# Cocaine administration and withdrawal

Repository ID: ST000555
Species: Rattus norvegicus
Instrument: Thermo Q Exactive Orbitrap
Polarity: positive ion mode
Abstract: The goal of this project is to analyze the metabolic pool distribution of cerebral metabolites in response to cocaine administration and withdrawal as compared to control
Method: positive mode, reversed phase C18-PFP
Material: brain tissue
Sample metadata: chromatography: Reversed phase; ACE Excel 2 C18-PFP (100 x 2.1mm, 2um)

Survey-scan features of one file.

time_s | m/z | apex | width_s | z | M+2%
178 | 694.6 | 3.3e4 | 3 | - | -
178 | 645.3 | 3.3e4 | 3 | - | -
178 | 626.6 | 3.0e4 | 6 | - | -
178 | 579.6 | 3.0e4 | 2 | - | -
178 | 582.6 | 2.8e4 | 4 | - | -
178 | 677.0 | 2.8e4 | 6 | - | -
178 | 511.0 | 1.0e5 | 2 | - | -
178 | 651.6 | 7.9e4 | 2 | - | -
178 | 843.1 | 6.9e4 | 4 | - | -
178 | 722.4 | 4.4e4 | 3 | - | -
178 | 580.1 | 3.8e4 | 4 | 1 | -
178 | 685.4 | 3.4e4 | 7 | - | -
178 | 644.6 | 3.0e4 | 6 | - | -
178 | 698.1 | 3.0e4 | 2 | - | -
178 | 872.3 | 3.0e4 | 3 | - | -
178 | 853.7 | 2.8e4 | 3 | - | -
178 | 564.6 | 2.8e4 | 6 | 1 | -
178 | 813.7 | 5.0e4 | 3 | 1 | -
178 | 800.1 | 4.5e4 | 2 | - | -
178 | 243.1 | 3.8e4 | 2 | - | -
178 | 656.0 | 3.7e4 | 2 | - | -
178 | 758.4 | 3.6e4 | 2 | - | -
178 | 845.1 | 3.5e4 | 3 | - | -
178 | 262.1 | 3.0e4 | 4 | - | -
178 | 672.8 | 2.7e4 | 2 | - | -
179 | 709.4 | 1.1e5 | 3 | 1 | -
179 | 910.0 | 1.1e5 | 4 | - | -
179 | 600.8 | 9.2e4 | 4 | - | -
179 | 531.8 | 8.7e4 | 2 | - | -
179 | 695.9 | 4.0e4 | 3 | - | -
179 | 687.0 | 3.1e4 | 2 | - | -
179 | 660.4 | 3.0e4 | 4 | - | -
179 | 919.1 | 2.7e4 | 5 | - | -
179 | 788.5 | 1.0e5 | 4 | - | -
179 | 279.1 | 8.9e4 | 3 | - | -
179 | 280.2 | 5.8e4 | 2 | - | -
179 | 633.7 | 5.7e4 | 3 | - | -
179 | 801.2 | 4.7e4 | 5 | - | -
179 | 597.6 | 4.2e4 | 6 | - | -
179 | 630.9 | 3.5e4 | 11 | - | -
179 | 603.9 | 3.2e4 | 2 | - | -
179 | 248.3 | 2.7e4 | 3 | - | -
179 | 619.2 | 2.7e4 | 4 | 1 | -
179 | 688.6 | 2.7e4 | 3 | - | -
180 | 216.1 | 8.6e4 | 2 | - | -
180 | 583.5 | 8.4e4 | 3 | 1 | -
180 | 559.0 | 4.9e4 | 1 | 1 | -
180 | 841.4 | 4.5e4 | 3 | - | -
180 | 636.0 | 4.5e4 | 3 | - | -
180 | 711.6 | 3.9e4 | 3 | - | -
180 | 607.6 | 3.8e4 | 6 | - | -
180 | 611.2 | 3.1e4 | 4 | - | -
180 | 629.1 | 2.9e4 | 6 | - | -
180 | 631.4 | 2.9e4 | 3 | - | -
180 | 971.6 | 5.6e4 | 2 | - | -
180 | 678.7 | 5.1e4 | 4 | - | -
180 | 636.5 | 4.5e4 | 6 | - | -
180 | 611.9 | 4.1e4 | 6 | - | -
180 | 606.8 | 4.1e4 | 4 | - | -
180 | 766.1 | 1.2e5 | 4 | - | -
180 | 346.2 | 7.4e4 | 2 | - | -
180 | 476.6 | 6.9e4 | 3 | - | -
180 | 792.8 | 6.0e4 | 4 | - | -
180 | 682.2 | 5.6e4 | 4 | - | -
180 | 347.2 | 5.1e4 | 2 | - | -
180 | 811.6 | 4.8e4 | 5 | - | -
180 | 782.0 | 3.8e4 | 6 | - | -
180 | 781.4 | 3.8e4 | 2 | - | -
180 | 649.7 | 3.6e4 | 7 | - | -
180 | 692.4 | 3.5e4 | 3 | - | -
180 | 730.9 | 3.4e4 | 10 | - | -
180 | 237.2 | 3.4e4 | 3 | - | -
181 | 739.9 | 6.0e4 | 3 | - | -
181 | 897.9 | 4.8e4 | 2 | 1 | -
181 | 599.2 | 4.0e4 | 3 | - | -
181 | 225.2 | 3.3e4 | 4 | - | -
181 | 348.2 | 3.3e4 | 2 | - | -
181 | 756.1 | 3.2e4 | 3 | - | -
181 | 543.6 | 1.2e5 | 3 | 1 | -
181 | 904.9 | 7.0e4 | 4 | - | -
181 | 211.2 | 5.4e4 | 10 | - | -
181 | 592.3 | 5.0e4 | 4 | - | -
181 | 629.7 | 4.5e4 | 2 | - | -
181 | 628.3 | 3.1e4 | 4 | - | -
181 | 712.2 | 3.0e4 | 3 | - | -
182 | 114.2 | 1.1e5 | 114 | - | -
182 | 770.4 | 9.3e4 | 2 | - | -
182 | 673.6 | 8.7e4 | 4 | - | -
182 | 641.5 | 7.6e4 | 4 | - | -
182 | 897.2 | 5.1e4 | 4 | - | -
182 | 358.2 | 4.4e4 | 2 | - | -
182 | 755.8 | 4.3e4 | 2 | - | -
182 | 209.2 | 4.2e4 | 2 | - | -
182 | 612.3 | 3.7e4 | 5 | - | -
182 | 704.4 | 3.4e4 | 3 | - | -
182 | 806.1 | 3.1e4 | 6 | 1 | -
182 | 576.5 | 3.0e4 | 2 | - | -
182 | 628.8 | 3.0e4 | 3 | - | -
182 | 681.1 | 2.9e4 | 3 | - | -
182 | 564.1 | 2.7e4 | 2 | - | -
182 | 765.4 | 7.1e4 | 6 | - | -
182 | 855.2 | 5.1e4 | 3 | - | -
182 | 769.4 | 3.7e4 | 3 | - | -
182 | 707.5 | 3.2e4 | 3 | - | -
182 | 702.7 | 2.9e4 | 3 | 1 | -
182 | 278.2 | 2.7e4 | 2 | - | -
183 | 548.5 | 5.5e4 | 4 | 1 | -
183 | 854.7 | 4.5e4 | 4 | - | -
183 | 980.4 | 3.9e4 | 4 | - | -
183 | 473.5 | 3.3e4 | 4 | - | -
183 | 792.2 | 3.3e4 | 2 | - | -
183 | 547.7 | 3.1e4 | 3 | - | -
183 | 550.3 | 5.1e4 | 2 | 1 | -
183 | 332.3 | 4.2e4 | 3 | - | -
183 | 772.8 | 3.3e4 | 3 | - | -
183 | 740.7 | 2.9e4 | 11 | - | -
183 | 811.3 | 8.3e4 | 4 | - | -
183 | 778.3 | 4.7e4 | 2 | - | -
183 | 788.0 | 4.6e4 | 4 | - | -
183 | 776.1 | 3.9e4 | 4 | - | -
183 | 232.2 | 3.6e4 | 2 | - | -
183 | 784.0 | 3.6e4 | 2 | - | -
183 | 749.3 | 3.5e4 | 4 | - | -
183 | 745.1 | 2.9e4 | 5 | - | -
183 | 999.5 | 2.7e4 | 2 | - | -
184 | 981.4 | 1.1e5 | 2 | - | -
184 | 742.0 | 1.1e5 | 2 | 1 | -
184 | 867.2 | 5.5e4 | 3 | - | -
184 | 481.3 | 4.8e4 | 2 | - | -
184 | 459.3 | 4.2e4 | 2 | - | -
184 | 718.8 | 3.5e4 | 2 | - | -
184 | 445.0 | 2.8e4 | 3 | - | -
184 | 980.8 | 8.9e4 | 5 | 1 | -
184 | 803.1 | 3.8e4 | 5 | 1 | -
184 | 775.6 | 3.2e4 | 7 | - | -
184 | 95.4 | 9.3e4 | 2 | - | -
184 | 795.2 | 5.6e4 | 4 | 1 | -
184 | 780.7 | 4.6e4 | 7 | - | -
184 | 750.2 | 4.5e4 | 4 | - | -
184 | 172.2 | 4.4e4 | 11 | - | -
184 | 802.6 | 3.2e4 | 7 | - | -
185 | 760.8 | 1.2e5 | 4 | - | -
185 | 877.6 | 7.4e4 | 3 | - | -
185 | 174.1 | 7.4e4 | 3 | - | -
185 | 763.0 | 5.2e4 | 3 | 1 | -
185 | 553.7 | 4.4e4 | 5 | - | -
185 | 746.8 | 4.2e4 | 3 | - | -
185 | 821.7 | 3.9e4 | 3 | - | -
185 | 819.3 | 3.3e4 | 2 | - | -
185 | 646.0 | 2.7e4 | 5 | - | -
185 | 702.2 | 8.9e4 | 3 | - | -
185 | 774.5 | 7.5e4 | 2 | - | -
185 | 817.5 | 5.9e4 | 4 | - | -
185 | 619.8 | 5.1e4 | 3 | - | -
185 | 854.0 | 4.5e4 | 3 | - | -
185 | 818.8 | 3.9e4 | 3 | - | -
185 | 301.2 | 3.8e4 | 3 | - | -
185 | 809.4 | 3.4e4 | 6 | - | -
185 | 710.7 | 3.4e4 | 4 | - | -
185 | 554.1 | 3.3e4 | 3 | - | -
185 | 569.2 | 2.9e4 | 2 | - | -
186 | 711.6 | 7.2e4 | 3 | - | -
186 | 378.1 | 7.1e4 | 3 | 1 | -
186 | 812.6 | 5.8e4 | 3 | - | -
186 | 738.1 | 3.6e4 | 5 | - | -
186 | 852.0 | 3.4e4 | 3 | - | -
186 | 861.4 | 3.4e4 | 3 | - | -
186 | 686.1 | 3.2e4 | 9 | - | -
186 | 622.3 | 3.2e4 | 4 | - | -
186 | 746.2 | 3.1e4 | 2 | - | -
186 | 588.5 | 3.0e4 | 2 | - | -
186 | 838.2 | 2.9e4 | 4 | - | -
186 | 776.4 | 2.9e4 | 4 | - | -
186 | 171.0 | 1.2e5 | 2 | - | -
186 | 586.2 | 1.2e5 | 2 | - | -
186 | 651.9 | 1.0e5 | 2 | - | -
186 | 156.1 | 9.0e4 | 2 | - | -
186 | 726.8 | 8.5e4 | 3 | - | -
186 | 976.1 | 8.1e4 | 3 | - | -
186 | 155.1 | 5.1e4 | 22 | - | -
186 | 786.1 | 4.8e4 | 2 | - | -
186 | 855.7 | 4.6e4 | 2 | - | -
186 | 810.1 | 4.2e4 | 4 | - | -
186 | 628.8 | 3.7e4 | 2 | 1 | -
186 | 837.0 | 3.2e4 | 4 | - | -
186 | 277.2 | 3.0e4 | 6 | - | -
186 | 638.5 | 3.0e4 | 5 | - | -
186 | 273.2 | 2.8e4 | 2 | - | -
186 | 833.7 | 2.8e4 | 5 | - | -
186 | 663.2 | 1.3e5 | 3 | - | -
186 | 138.3 | 1.2e5 | 2 | - | -
186 | 701.2 | 1.2e5 | 2 | - | -
186 | 449.2 | 8.9e4 | 2 | - | -
186 | 855.0 | 7.1e4 | 2 | - | -
186 | 348.2 | 6.2e4 | 2 | 1 | -
186 | 267.1 | 5.4e4 | 2 | - | -
186 | 968.5 | 5.2e4 | 2 | - | -
186 | 976.7 | 4.8e4 | 4 | 1 | -
186 | 863.9 | 4.6e4 | 2 | 1 | -
186 | 798.2 | 4.5e4 | 2 | - | -
186 | 828.4 | 4.3e4 | 3 | - | -
186 | 621.4 | 4.2e4 | 4 | - | -
186 | 683.5 | 4.1e4 | 3 | - | -
186 | 836.5 | 4.1e4 | 3 | 1 | -
186 | 694.3 | 4.0e4 | 3 | - | -
186 | 692.1 | 3.9e4 | 4 | - | -
186 | 618.7 | 3.9e4 | 5 | - | -
186 | 347.3 | 3.7e4 | 2 | - | -
186 | 847.4 | 3.4e4 | 3 | - | -
186 | 346.2 | 3.3e4 | 3 | - | -
186 | 828.0 | 3.2e4 | 3 | - | -
186 | 638.9 | 3.2e4 | 4 | - | -
186 | 693.2 | 2.9e4 | 4 | - | -
186 | 276.0 | 2.7e4 | 3 | - | -
186 | 905.9 | 2.7e4 | 7 | - | -
187 | 649.3 | 8.4e4 | 2 | 1 | -
187 | 993.4 | 6.7e4 | 3 | 1 | -
187 | 824.1 | 5.0e4 | 3 | 1 | -
187 | 727.3 | 4.5e4 | 4 | - | -
187 | 875.6 | 4.4e4 | 3 | 1 | -
187 | 763.5 | 4.3e4 | 4 | - | -
187 | 565.2 | 3.6e4 | 4 | - | -
187 | 907.2 | 2.8e4 | 3 | - | -
187 | 684.3 | 6.9e4 | 3 | 1 | -
187 | 771.5 | 5.2e4 | 4 | - | -
187 | 188.1 | 4.4e4 | 5 | - | -
187 | 680.8 | 3.7e4 | 2 | - | -
187 | 773.2 | 3.7e4 | 4 | - | -
187 | 568.9 | 3.5e4 | 2 | 1 | -
187 | 759.9 | 3.5e4 | 2 | - | -
187 | 648.4 | 3.1e4 | 5 | - | -
187 | 304.1 | 3.1e4 | 4 | - | -
187 | 670.0 | 3.0e4 | 4 | 1 | -
187 | 994.3 | 2.9e4 | 2 | - | -
188 | 757.0 | 6.1e4 | 3 | - | -
188 | 908.7 | 4.3e4 | 3 | 1 | -
188 | 708.2 | 3.7e4 | 4 | - | -
188 | 597.2 | 8.0e4 | 4 | - | -
188 | 506.4 | 3.4e4 | 3 | - | -
188 | 664.2 | 2.9e4 | 6 | 1 | -
189 | 597.0 | 7.4e4 | 3 | - | -
189 | 227.2 | 4.6e4 | 19 | - | -
189 | 748.3 | 3.6e4 | 5 | - | -
189 | 216.2 | 3.6e4 | 3 | - | -
189 | 695.7 | 3.4e4 | 2 | 1 | -
189 | 582.7 | 3.1e4 | 4 | - | -
189 | 728.3 | 3.1e4 | 4 | - | -
189 | 829.9 | 2.8e4 | 4 | 1 | -
189 | 720.0 | 9.6e4 | 3 | - | -
189 | 594.3 | 5.4e4 | 3 | 1 | -
189 | 105.1 | 4.3e4 | 106 | - | -
189 | 307.3 | 3.0e4 | 3 | - | -
189 | 841.6 | 3.0e4 | 3 | - | -
190 | 736.4 | 6.8e4 | 3 | - | -
190 | 688.8 | 6.7e4 | 4 | - | -
190 | 959.3 | 3.8e4 | 2 | - | -
190 | 359.2 | 3.6e4 | 2 | - | -
190 | 228.1 | 3.6e4 | 3 | - | -
190 | 206.9 | 3.0e4 | 7 | - | -
190 | 688.4 | 9.1e4 | 3 | - | -
190 | 960.7 | 5.0e4 | 3 | - | -
190 | 525.4 | 3.8e4 | 2 | - | -
190 | 503.2 | 3.6e4 | 2 | - | -
191 | 753.5 | 4.5e4 | 8 | - | -
191 | 720.9 | 3.9e4 | 4 | - | -
191 | 754.5 | 3.7e4 | 7 | - | -
191 | 661.4 | 3.5e4 | 3 | - | -
191 | 826.5 | 3.1e4 | 3 | - | -
191 | 583.6 | 6.6e4 | 3 | - | -
191 | 815.5 | 6.4e4 | 3 | 1 | -
191 | 854.3 | 4.2e4 | 3 | - | -
191 | 361.1 | 3.8e4 | 3 | - | -
191 | 159.1 | 3.8e4 | 23 | - | -
191 | 947.2 | 3.1e4 | 5 | - | -
191 | 833.8 | 3.0e4 | 3 | - | -
191 | 378.1 | 2.8e4 | 3 | - | -
191 | 713.0 | 2.8e4 | 3 | - | -
191 | 785.4 | 1.2e5 | 2 | 1 | 23
191 | 236.0 | 1.1e5 | 2 | - | -
191 | 174.1 | 9.7e4 | 3 | - | -
191 | 583.2 | 8.7e4 | 3 | 1 | -
191 | 588.0 | 8.4e4 | 3 | - | -
191 | 853.7 | 7.1e4 | 2 | - | -
191 | 731.8 | 5.1e4 | 3 | - | -
191 | 191.0 | 4.5e4 | 3 | - | -
191 | 362.2 | 3.6e4 | 3 | 1 | -
191 | 792.3 | 3.5e4 | 3 | - | -
191 | 791.6 | 3.4e4 | 2 | - | -
191 | 313.1 | 3.0e4 | 5 | - | -
191 | 143.2 | 2.8e4 | 34 | - | -
192 | 770.7 | 6.8e4 | 2 | - | -
192 | 755.3 | 3.6e4 | 4 | - | -
192 | 874.2 | 2.9e4 | 4 | 1 | -
192 | 915.2 | 2.9e4 | 3 | - | -
192 | 763.4 | 9.1e4 | 3 | 1 | -
192 | 119.1 | 6.1e4 | 28 | - | -
192 | 698.0 | 5.1e4 | 4 | 1 | -
192 | 617.0 | 3.0e4 | 3 | - | -
192 | 936.0 | 3.0e4 | 2 | - | -
192 | 250.2 | 2.8e4 | 3 | - | -
193 | 599.4 | 1.1e5 | 3 | - | -
193 | 495.2 | 5.7e4 | 2 | - | -
193 | 496.2 | 3.8e4 | 2 | - | -
193 | 704.8 | 3.6e4 | 2 | - | -
193 | 758.7 | 3.5e4 | 3 | - | -
193 | 723.3 | 3.2e4 | 5 | - | -
193 | 604.5 | 3.1e4 | 4 | 1 | -
193 | 892.4 | 4.4e4 | 4 | - | -
193 | 811.1 | 3.0e4 | 4 | - | -
194 | 315.2 | 7.0e4 | 2 | - | -
194 | 316.2 | 3.9e4 | 3 | - | -
194 | 632.8 | 3.2e4 | 3 | - | -
194 | 314.2 | 2.9e4 | 5 | - | -
194 | 898.1 | 1.2e5 | 4 | - | -
194 | 893.0 | 5.7e4 | 3 | - | -
194 | 714.4 | 4.0e4 | 2 | - | -
194 | 727.0 | 3.9e4 | 5 | - | -
194 | 759.3 | 3.8e4 | 3 | 1 | -
194 | 813.3 | 3.2e4 | 3 | 1 | -
194 | 790.8 | 3.1e4 | 3 | - | -
194 | 638.5 | 4.3e4 | 6 | - | -
194 | 664.2 | 2.9e4 | 3 | - | -
195 | 194.1 | 8.2e4 | 3 | - | -
195 | 902.6 | 7.8e4 | 3 | 1 | 14
195 | 177.0 | 5.1e4 | 7 | - | -
195 | 861.0 | 3.9e4 | 3 | 1 | -
195 | 746.2 | 3.8e4 | 2 | 1 | -
195 | 328.2 | 2.9e4 | 3 | - | -
195 | 193.2 | 2.9e4 | 4 | - | -
195 | 192.1 | 8.0e4 | 2 | - | -
195 | 860.6 | 4.7e4 | 3 | 1 | -
195 | 904.1 | 4.4e4 | 4 | - | -
195 | 296.2 | 3.2e4 | 3 | - | -
195 | 742.6 | 2.9e4 | 3 | - | -
195 | 189.1 | 2.9e4 | 3 | - | -
196 | 248.0 | 1.1e5 | 2 | 1 | -
196 | 888.6 | 5.5e4 | 3 | - | -
196 | 666.5 | 3.7e4 | 4 | - | -
196 | 247.2 | 3.3e4 | 3 | - | -
196 | 253.1 | 3.3e4 | 3 | - | -
196 | 743.6 | 3.1e4 | 1 | - | -
196 | 213.0 | 5.8e4 | 9 | - | -
196 | 569.4 | 3.1e4 | 2 | - | -
197 | 462.4 | 5.7e4 | 2 | - | -
197 | 208.1 | 3.6e4 | 7 | - | -
197 | 262.1 | 6.3e4 | 2 | 1 | -
197 | 798.0 | 3.7e4 | 4 | 1 | -
197 | 463.4 | 3.5e4 | 3 | 1 | -
198 | 752.8 | 5.0e4 | 3 | - | -
198 | 301.0 | 3.8e4 | 3 | - | -
198 | 300.2 | 3.6e4 | 3 | - | -
198 | 209.0 | 3.3e4 | 24 | - | -
198 | 913.8 | 3.1e4 | 1 | - | -
199 | 782.4 | 9.7e4 | 2 | - | -
199 | 173.0 | 6.6e4 | 24 | - | -
199 | 783.1 | 7.8e4 | 3 | 1 | -
199 | 117.2 | 3.8e4 | 9 | - | -
199 | 95.3 | 9.3e4 | 13 | - | -
199 | 753.6 | 5.0e4 | 4 | - | -
199 | 794.6 | 4.5e4 | 5 | 1 | -
199 | 280.1 | 4.1e4 | 4 | - | -
199 | 846.5 | 3.4e4 | 4 | - | -
199 | 682.4 | 3.2e4 | 3 | 1 | -
199 | 343.1 | 2.9e4 | 3 | - | -
200 | 87.2 | 1.1e5 | 94 | - | -
200 | 197.0 | 1.1e5 | 5 | - | -
200 | 214.0 | 9.6e4 | 5 | - | -
200 | 924.6 | 8.7e4 | 3 | - | -
200 | 702.6 | 4.0e4 | 3 | - | -
200 | 350.3 | 3.9e4 | 3 | - | -
200 | 146.2 | 3.4e4 | 20 | - | -
200 | 967.2 | 2.9e4 | 3 | - | -
200 | 594.4 | 2.9e4 | 3 | 1 | -
200 | 846.2 | 2.8e4 | 3 | - | -
200 | 175.1 | 3.4e4 | 31 | - | -
201 | 839.1 | 7.8e4 | 2 | 1 | -
201 | 896.0 | 7.4e4 | 2 | 1 | 23
201 | 948.4 | 4.9e4 | 3 | 1 | -
201 | 645.2 | 3.6e4 | 3 | - | -
201 | 187.0 | 6.5e4 | 20 | - | -
201 | 896.6 | 5.9e4 | 3 | 1 | -
202 | 759.9 | 6.6e4 | 2 | - | -
202 | 760.6 | 6.3e4 | 3 | 1 | -
202 | 292.2 | 4.2e4 | 3 | - | -
202 | 176.1 | 3.1e4 | 26 | - | -
202 | 184.1 | 9.1e4 | 3 | - | -
202 | 613.5 | 2.7e4 | 4 | 1 | -
203 | 244.1 | 3.2e4 | 3 | - | -
203 | 664.8 | 2.9e4 | 4 | - | -
204 | 220.9 | 1.1e5 | 3 | - | -
204 | 247.1 | 1.0e5 | 3 | 1 | -
204 | 104.2 | 4.3e4 | 99 | - | -
204 | 355.1 | 2.8e4 | 3 | - | -
204 | 469.4 | 7.3e4 | 3 | - | -
204 | 263.9 | 7.0e4 | 3 | 1 | -
204 | 226.3 | 2.8e4 | 6 | - | -
205 | 372.3 | 5.5e4 | 3 | 1 | 28
205 | 208.1 | 5.5e4 | 3 | - | -
205 | 725.4 | 4.3e4 | 5 | - | -
205 | 911.5 | 3.6e4 | 1 | - | -
